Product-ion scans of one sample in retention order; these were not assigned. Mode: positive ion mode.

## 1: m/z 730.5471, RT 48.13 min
184.0743 100
185.0763 5

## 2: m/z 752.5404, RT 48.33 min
146.9819 100
184.0735 77
239.2442 16
385.2640 19
500.3120 12
551.5027 43
552.5032 12
571.4492 14
571.4857 17
573.4905 63
574.4840 17
697.4752 17
748.5031 13
750.5369 18

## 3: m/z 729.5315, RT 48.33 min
146.9827 4
184.0734 100
185.0759 5
545.4267 4
545.4597 5
553.0120 4
585.5089 4
587.5145 3
591.5861 3
685.4192 3
725.5317 6
727.5327 5

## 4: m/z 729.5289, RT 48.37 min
91.0596 3
124.9940 6
132.0846 3
146.9834 5
166.0645 4
184.0730 100
185.0764 6
267.3141 3
361.2680 7
523.4690 3
685.4161 4
687.4218 3
725.5544 3
729.5367 9

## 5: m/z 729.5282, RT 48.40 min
125.0003 6
146.9774 8
167.1578 3
184.0736 100
186.1083 4
204.1859 3
362.2704 3
403.2421 3
496.7780 3
545.4520 4
725.5386 5
726.5413 4

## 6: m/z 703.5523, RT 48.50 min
184.0732 100
265.2400 6
313.2700 9
339.2924 9
340.2947 5
364.2675 17
365.2473 6
490.3603 7
699.4446 7
700.9369 5
701.5356 7

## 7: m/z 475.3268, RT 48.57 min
473.3478 12
475.3219 100

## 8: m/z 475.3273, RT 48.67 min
270.9911 9
473.3493 52
475.3272 100

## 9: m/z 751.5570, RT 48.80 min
146.9815 100
184.0725 77
361.2759 28
364.2512 24
385.2705 21
387.2846 40
441.2324 25
551.5002 78
573.4833 38
607.4989 21
609.5330 19
748.5559 28
749.4838 21
749.5302 26

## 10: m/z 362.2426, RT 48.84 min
158.9559 6
226.9426 7
230.0524 3
289.9937 5
300.8867 13
362.2400 100

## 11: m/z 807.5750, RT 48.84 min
146.9822 18
150.1274 8
184.0730 100
207.9987 8
605.5554 7
623.5059 9
624.4880 8
625.5101 15
627.5421 9
747.4852 7
749.4915 12
804.5586 16
805.5527 8
807.5823 11

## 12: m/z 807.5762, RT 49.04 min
146.9830 18
150.1286 24
184.0735 100
603.5312 7
621.4914 7
625.5154 11
627.5321 7
748.4861 7
749.5164 11
751.5005 11
782.5794 7
804.5405 8
805.5329 10
807.5668 10

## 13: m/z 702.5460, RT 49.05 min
184.0741 100
339.2874 6
364.2582 7
561.5148 5
615.8219 4
700.4377 5
700.9411 3
702.5558 10

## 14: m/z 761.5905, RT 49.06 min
125.0017 5
146.9827 8
164.0085 4
184.0738 100
185.0761 7
186.0782 4
574.4869 4
577.5150 4
757.5533 12
758.5484 9
759.4757 5
759.5665 4
759.9804 5
761.5874 27

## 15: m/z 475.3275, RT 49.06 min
458.3110 7
473.3529 5
475.3247 100

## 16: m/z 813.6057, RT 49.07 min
146.9808 11
147.9854 7
150.1287 46
151.1342 9
184.0743 100
185.0723 11
506.3658 7
628.5405 6
781.5134 6
782.5865 6
809.5774 9
809.6150 13
810.6066 27
811.6135 29

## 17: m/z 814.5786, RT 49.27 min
125.0044 4
146.9816 19
150.1272 31
184.0739 100
185.0772 11
186.0840 5
207.9985 7
627.5460 5
631.5217 5
756.5273 4
810.5948 8
811.6021 10
812.5224 5
812.6075 12

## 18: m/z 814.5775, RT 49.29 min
146.9807 11
150.1267 65
151.1236 25
184.0730 100
184.1047 10
185.0732 17
469.2620 8
628.5445 12
810.5743 13
810.6083 12
811.6052 26
812.5159 11
812.6119 32
814.5654 12

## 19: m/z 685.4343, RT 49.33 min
605.4320 6
683.4218 6
685.4377 100

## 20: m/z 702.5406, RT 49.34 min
184.0737 100
210.1924 3
266.2841 3
279.2719 5
339.2926 7
340.2830 3
364.2647 3
698.7689 3
700.4515 7
700.9174 3
700.9573 7

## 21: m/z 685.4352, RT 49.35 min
683.1199 5
683.4723 6
685.4335 100

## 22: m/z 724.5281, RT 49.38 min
146.9804 63
279.2740 21
339.2796 19
339.3067 22
362.2635 20
364.2477 25
523.4808 47
545.4589 24
669.4590 20
685.4283 100
686.4352 67
687.4449 22
721.4659 19
722.4521 23

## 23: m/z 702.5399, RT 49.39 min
95.0892 4
125.0002 4
143.0111 4
184.0734 100
185.0756 5
339.2878 4
364.2605 3
496.3575 4
561.5266 4
699.4701 6
700.4351 6
700.9434 8
700.9803 5
702.5343 4

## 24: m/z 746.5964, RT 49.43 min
120.9662 13
164.0107 14
184.0738 100
185.0785 16
339.2930 10
385.2679 11
573.4933 12
605.5063 11
609.5178 10
730.5123 12
743.5389 10
743.5907 16
744.0095 11
746.6068 15

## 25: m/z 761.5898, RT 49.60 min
124.9977 5
146.9817 9
148.9867 4
184.0735 100
185.0777 3
186.0776 5
313.2903 3
552.5115 4
574.4850 3
621.4884 4
757.5466 14
758.5558 7
759.5600 6
761.5858 25

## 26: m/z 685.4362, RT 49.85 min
150.1232 4
352.2078 3
682.9581 4
683.2433 6
685.4318 100

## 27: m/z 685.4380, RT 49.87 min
135.0044 3
167.1136 3
319.2361 2
524.4753 3
629.7310 3
683.2297 4
683.4325 3
683.7986 3
685.4312 100

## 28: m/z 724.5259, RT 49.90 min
146.9818 55
211.2076 10
523.4740 32
545.4572 17
669.4449 11
685.4379 100
685.5563 11
686.4304 43
687.4430 9
721.5008 9
721.9725 12
722.4711 11
722.9641 10
724.5233 14

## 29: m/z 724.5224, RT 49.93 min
146.9800 34
184.0701 10
361.2795 14
365.2659 8
523.4688 30
545.4431 19
546.4503 8
585.5130 9
587.5479 10
669.4413 8
685.4391 100
686.4316 38
721.4872 11
724.5230 15

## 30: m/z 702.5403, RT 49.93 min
55.9231 4
155.1216 3
175.1335 4
184.0722 100
185.0744 7
339.2841 7
373.2010 4
561.5241 6
699.4684 5
699.4883 5
699.9731 4
700.4532 5
700.9337 5
702.5314 5

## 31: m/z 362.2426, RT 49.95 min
226.9518 14
300.8794 6
360.3350 5
362.2417 100

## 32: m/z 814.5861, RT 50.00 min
135.1048 5
146.9813 19
150.1265 100
151.1289 12
184.0706 55
185.0790 8
627.5367 4
629.5312 4
755.5135 4
810.5941 11
811.5897 11
812.5146 4
812.5517 4
812.6141 5

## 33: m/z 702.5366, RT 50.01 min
125.0001 10
175.1401 4
184.0727 100
185.0761 6
215.1457 5
339.2903 5
364.2512 4
540.9889 5
659.2695 4
671.9377 4
699.0941 8
699.9628 7
700.4714 5
700.9598 4

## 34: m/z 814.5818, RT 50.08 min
146.9842 9
147.9835 4
150.1285 100
151.1316 17
152.1399 5
184.0745 44
185.0753 6
627.5388 5
810.5989 7
811.6187 19
812.5991 11
812.6354 12
812.7339 5
814.5762 4

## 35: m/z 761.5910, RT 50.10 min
124.9980 5
146.9816 15
164.0089 5
184.0746 100
185.0774 13
186.0823 4
313.2694 3
621.4904 4
757.5529 6
758.5562 8
759.5682 3
761.5930 9

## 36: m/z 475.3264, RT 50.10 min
473.1042 5
473.2816 5
473.3448 9
475.3276 100

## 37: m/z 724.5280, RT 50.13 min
137.1341 7
146.9817 33
184.0723 7
361.2668 7
364.2629 9
484.2913 7
523.4692 17
545.4488 14
546.4527 8
669.4523 11
685.4353 100
686.4396 28
687.4442 18
724.5171 8

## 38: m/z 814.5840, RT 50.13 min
135.1074 10
146.9830 9
150.1271 100
151.1309 20
184.0743 55
185.0779 10
262.0555 5
605.5490 6
627.5330 4
810.5923 17
811.5791 16
811.6225 13
812.5723 7
812.6251 7

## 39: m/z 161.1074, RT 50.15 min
120.0795 25
134.0996 78
135.1008 66
145.0792 29
146.0822 100
147.0884 17
148.1080 15
149.1219 56
161.1066 78

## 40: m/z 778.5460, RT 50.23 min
125.0051 15
146.9816 68
184.0737 100
385.2791 12
441.2363 18
551.4827 11
574.4941 10
577.5031 23
599.4975 17
774.5285 13
775.5421 12
776.5438 17
776.5619 11
778.5411 19

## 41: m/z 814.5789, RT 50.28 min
107.0838 4
134.0938 5
135.1026 6
146.9824 11
150.1278 100
151.1327 29
152.1325 5
184.0730 30
627.5191 4
810.5350 5
810.6013 13
811.5952 9
812.5453 9
812.6169 8

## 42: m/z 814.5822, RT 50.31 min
135.0304 4
150.1282 100
151.1317 27
184.0748 68
589.3808 6
752.5475 4
804.5527 4
810.5198 4
810.6019 20
811.0441 6
811.5233 7
811.6000 16
812.5382 6
812.6050 21

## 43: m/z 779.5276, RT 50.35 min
146.9819 22
184.0743 100
185.0805 7
577.5242 13
597.4818 13
598.4978 9
599.4987 23
600.5100 11
723.4865 18
724.4977 14
729.5280 7
756.5539 12
777.5012 7
777.5562 11

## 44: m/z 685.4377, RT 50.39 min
150.1301 1
311.2064 1
579.3403 1
630.4413 1
663.4686 1
682.4329 1
683.4384 1
683.7782 1
685.4333 100

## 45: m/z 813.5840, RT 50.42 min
135.1025 6
146.9802 7
150.1278 100
151.1312 17
184.0725 49
185.0766 5
207.9994 3
605.5377 5
628.5499 3
809.5872 10
810.5944 13
811.5023 6
811.6042 11
813.5881 4

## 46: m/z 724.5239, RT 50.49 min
146.9824 7
184.0657 4
339.2939 3
413.1954 3
523.4783 4
545.4682 4
669.4088 5
669.4572 5
685.4318 100
686.4344 44
687.4437 7
721.4997 4
721.9679 4
724.5167 4

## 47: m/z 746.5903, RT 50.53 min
146.0304 10
164.0141 9
176.1176 9
184.0742 100
279.2625 14
333.3179 9
390.2695 11
609.5250 10
610.5220 22
709.3791 19
727.4952 9
743.6036 9
744.5825 11
746.5850 13

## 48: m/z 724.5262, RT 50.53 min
146.9832 7
339.2953 5
441.2281 5
523.4660 9
545.4578 8
585.5219 4
659.4330 4
670.4691 4
685.4335 100
686.4354 59
687.4462 19
688.4359 4
722.5015 5
724.5294 11

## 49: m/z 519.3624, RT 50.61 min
120.0751 45
220.0813 28
270.3203 100
516.4689 21
517.3403 46
517.4603 36
519.3591 50

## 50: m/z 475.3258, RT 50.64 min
116.0566 5
171.0147 6
223.1259 4
473.2789 7
475.3273 100

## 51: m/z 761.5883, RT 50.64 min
146.9791 16
184.0736 100
184.9483 5
185.0769 12
545.5016 5
552.4820 7
553.5278 8
574.4974 7
728.4873 5
728.5239 4
757.5485 18
758.5623 9
759.5778 13
761.5896 23

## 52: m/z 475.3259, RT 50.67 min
153.0047 3
457.3105 4
458.3335 4
473.0992 4
475.3257 100

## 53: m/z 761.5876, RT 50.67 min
146.9833 5
178.0674 4
184.0738 100
185.0832 5
257.8212 4
345.2001 4
552.4946 5
577.5165 4
625.5206 4
757.5364 13
758.5449 8
759.5466 4
759.5850 6
761.5805 11

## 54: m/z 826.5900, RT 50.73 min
118.0429 9
146.0814 9
146.9835 7
161.1094 7
164.1430 100
165.1507 16
184.0684 12
649.5034 10
756.5562 14
822.5186 14
822.6638 9
823.0263 11
823.6561 14
824.5425 16

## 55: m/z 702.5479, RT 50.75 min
125.0000 11
184.0738 100
185.0724 10
302.2133 9
339.2924 5
390.2599 6
561.5461 7
564.5663 8
699.4726 9
699.6179 5
699.9810 20
700.4656 7
702.5529 10

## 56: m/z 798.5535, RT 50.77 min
121.0852 10
136.1124 100
137.1228 12
146.9820 21
183.1841 8
184.0724 55
597.4766 9
621.4676 15
728.5181 8
795.5296 8
795.6504 14
796.0073 8
796.5168 19
796.6224 25

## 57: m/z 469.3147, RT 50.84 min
253.1875 5
399.1486 5
466.5334 7
469.3116 100

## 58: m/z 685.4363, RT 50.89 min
232.1206 1
617.4899 1
669.3876 1
669.6307 1
672.6719 1
682.4926 1
683.1310 1
683.4528 1
683.5046 1
683.7954 1
685.4361 100

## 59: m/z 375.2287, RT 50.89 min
222.9086 20
372.3526 14
375.2294 100

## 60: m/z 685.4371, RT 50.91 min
244.1651 2
295.8534 1
321.2653 1
445.2732 1
448.3108 1
561.3705 1
615.4971 1
683.2515 1
683.4803 1
683.7970 2
685.4349 100

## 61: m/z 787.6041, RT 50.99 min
122.0961 12
124.0890 5
124.9994 5
146.9781 6
164.0102 4
184.0736 100
185.0778 12
649.5121 6
699.9626 4
783.5762 10
784.5746 10
784.7178 4
785.6010 4
787.6104 21

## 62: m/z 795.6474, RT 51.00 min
121.0900 11
130.1591 11
136.1122 100
137.1158 13
146.9827 21
184.0722 39
519.4473 12
575.5127 10
599.4993 9
728.5667 10
755.3650 14
766.5125 10
782.5753 12
792.5556 12

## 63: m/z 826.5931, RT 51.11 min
146.9820 17
161.1039 11
164.1424 100
165.1439 9
355.2326 9
479.3139 8
647.4825 8
787.3091 9
808.5469 8
822.5294 13
822.6431 11
823.5706 8
823.6700 10
824.5255 13

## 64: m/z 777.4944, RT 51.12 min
119.0664 9
146.9794 21
184.0716 100
258.1488 10
385.2715 16
577.5075 11
597.4651 18
721.4579 14
723.4945 14
756.5358 10
773.6411 10
774.5423 20
774.6297 10
777.4923 34

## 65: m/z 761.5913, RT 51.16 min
110.9451 6
124.9964 5
146.9814 18
184.0752 100
185.0790 17
339.2801 6
374.8762 7
706.5154 5
725.3663 6
757.5447 11
757.9865 9
758.5552 14
759.5765 12
761.5914 32

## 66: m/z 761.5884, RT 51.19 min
116.8520 6
146.9843 14
163.0281 6
184.0750 100
185.0831 10
253.2141 6
462.2065 6
621.5133 6
623.5005 8
625.5223 18
757.5591 14
758.5746 8
759.5594 11
761.5951 40

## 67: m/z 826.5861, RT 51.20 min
146.9810 10
161.1040 17
162.1425 7
164.1435 100
165.1475 18
184.0745 13
395.2359 7
518.3285 7
697.4738 19
756.5593 9
822.5272 8
823.0298 9
824.5624 9
824.6718 9

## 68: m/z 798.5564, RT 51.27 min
136.1113 100
137.1128 20
146.9797 13
164.0065 10
184.0753 27
621.4849 9
755.3597 8
783.4794 8
786.5969 9
795.0478 11
795.6395 26
796.5145 20
796.5647 13
796.6416 18

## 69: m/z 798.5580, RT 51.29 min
136.1116 100
137.1148 10
184.0738 29
413.2622 10
523.4773 8
621.4875 10
745.4827 7
794.4993 12
795.5471 10
795.6446 12
796.5110 14
796.5286 17
796.6384 11
796.7690 12

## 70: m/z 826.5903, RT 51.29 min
146.9762 12
152.1157 8
161.1026 9
164.1440 100
165.1444 14
165.1663 9
184.0814 16
697.5214 8
756.5547 18
809.6071 8
822.6204 8
823.0208 12
823.5281 9
824.6229 9

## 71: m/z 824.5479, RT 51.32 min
146.9800 19
161.1086 13
164.1439 100
165.1446 12
184.0694 12
573.4838 9
686.4769 8
756.5500 13
821.5246 15
821.6497 8
822.0185 21
822.5250 23
822.6726 14
824.5489 11

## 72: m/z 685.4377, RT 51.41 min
324.2273 1
325.2074 1
329.6699 1
345.7038 1
513.2080 1
662.1125 1
682.5469 1
683.2430 1
683.4230 1
685.4384 100

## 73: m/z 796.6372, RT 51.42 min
130.1602 5
133.0697 7
136.1123 100
137.1162 19
146.9850 5
164.0098 8
184.0725 16
755.3622 7
792.5514 6
793.5132 6
794.5294 11
794.5749 6
795.0297 7
796.6348 21

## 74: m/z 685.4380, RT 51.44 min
215.1592 1
591.4258 1
615.5005 1
666.1694 1
676.5047 1
682.8066 1
683.4094 1
683.5336 1
685.4364 100

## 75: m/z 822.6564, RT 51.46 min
146.9790 18
158.0972 11
161.1045 17
163.1251 10
164.1440 100
178.1228 8
184.0741 11
575.5138 8
624.9177 9
697.4710 9
756.5266 16
808.6114 8
820.5307 9
820.5966 9

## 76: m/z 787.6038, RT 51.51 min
122.0946 16
123.0966 8
130.1601 6
146.9792 5
164.0061 5
184.0727 100
185.0787 15
625.5089 5
647.4905 7
649.5046 5
783.5732 7
784.5704 5
785.5771 7
787.6027 18

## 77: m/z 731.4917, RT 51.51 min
104.1060 5
124.9959 6
146.9812 12
184.0741 100
495.2701 8
547.4476 5
663.4372 8
685.4391 7
686.4384 35
687.4390 25
688.4510 9
728.5270 16
729.5020 7
731.4985 17

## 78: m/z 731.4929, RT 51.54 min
184.0732 100
185.0787 12
339.2890 10
495.2751 10
496.2570 10
523.4726 11
545.4619 11
586.5057 10
686.4371 65
687.4455 47
688.4492 12
728.5185 20
729.5225 22
731.4954 26

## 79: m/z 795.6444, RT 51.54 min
130.1567 16
136.1125 100
137.1146 15
146.9792 9
184.0736 28
570.3904 7
596.9748 7
668.5062 8
753.3331 9
754.3740 8
756.3428 17
783.5748 10
791.5676 8
795.6401 27

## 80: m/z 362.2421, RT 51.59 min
158.9594 10
226.9490 10
300.8673 7
360.3190 6
362.2414 100

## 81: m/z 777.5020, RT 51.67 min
146.9825 23
184.0739 100
385.2532 11
387.2890 10
390.2800 11
568.3710 9
597.4934 11
600.5032 10
632.5035 10
633.5840 10
635.5372 11
774.5292 10
775.5519 17
777.4987 32

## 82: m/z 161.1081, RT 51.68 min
74.9722 12
134.0959 66
135.1069 66
144.0753 12
145.0700 16
146.0812 60
147.0892 9
148.1112 15
149.1207 42
149.1470 14
159.0872 8
161.1041 100

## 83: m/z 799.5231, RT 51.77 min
136.1119 100
137.1134 13
184.0707 18
598.4876 9
621.4832 22
737.4726 8
745.4644 11
795.5336 9
795.6236 24
796.5467 10
796.6368 21
797.5150 10
797.6400 11
799.5142 27

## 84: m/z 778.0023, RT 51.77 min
98.9854 7
125.0004 9
146.9814 13
184.0713 100
185.0714 10
385.2762 13
575.5053 11
599.5027 9
621.4864 8
723.5345 7
774.5287 12
775.5073 7
775.5508 9
777.9941 29

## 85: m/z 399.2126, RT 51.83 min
131.0922 6
156.1331 14
243.0672 5
340.3524 4
399.2100 100

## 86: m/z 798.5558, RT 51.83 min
134.0935 10
136.1114 100
137.1145 19
184.0716 22
489.2191 9
493.4012 9
493.4674 9
755.3356 11
757.5627 10
794.4999 9
795.5200 11
795.6469 16
796.5087 13
796.6624 21

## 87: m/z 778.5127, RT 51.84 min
120.9700 6
146.9823 15
184.0728 100
185.0751 9
292.3028 6
385.2601 7
387.2908 7
597.4792 14
723.4827 15
756.5318 8
774.5602 9
775.5283 7
775.6031 8
776.5462 12

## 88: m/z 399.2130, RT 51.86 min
137.0782 7
150.1196 4
156.1342 4
178.1258 5
179.1362 4
210.0922 4
298.2672 4
316.1932 4
329.2539 8
341.2772 3
397.2849 5
397.3241 5
399.2137 100

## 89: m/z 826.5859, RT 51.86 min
146.9801 14
161.1016 13
164.1429 100
165.1478 11
184.0701 13
464.2802 6
475.3810 5
525.1611 6
551.5027 5
756.5512 9
785.3201 6
822.6564 7
823.6703 8
824.5296 11

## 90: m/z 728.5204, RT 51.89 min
146.9819 5
184.0704 12
685.4392 100
686.4418 48
687.4424 13
688.4492 4
725.5383 3
728.5189 10

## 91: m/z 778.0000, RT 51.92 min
146.9839 18
184.0738 100
385.2813 10
386.2794 9
387.2812 12
388.2984 8
577.5270 14
597.5063 11
598.4762 9
599.5064 16
666.5435 8
723.5045 17
744.4884 12
778.0062 21

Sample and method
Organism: Homo sapiens
Instrument: maXis
Study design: Metabolomics of human cystic fibrosis lung tissue samples analysed by mass spectrometry.
Method: maXis instrument
Clinical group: cystic fibrosis
Material: lung tissue
Dataset: CysticFibrosis LungTissue
Repository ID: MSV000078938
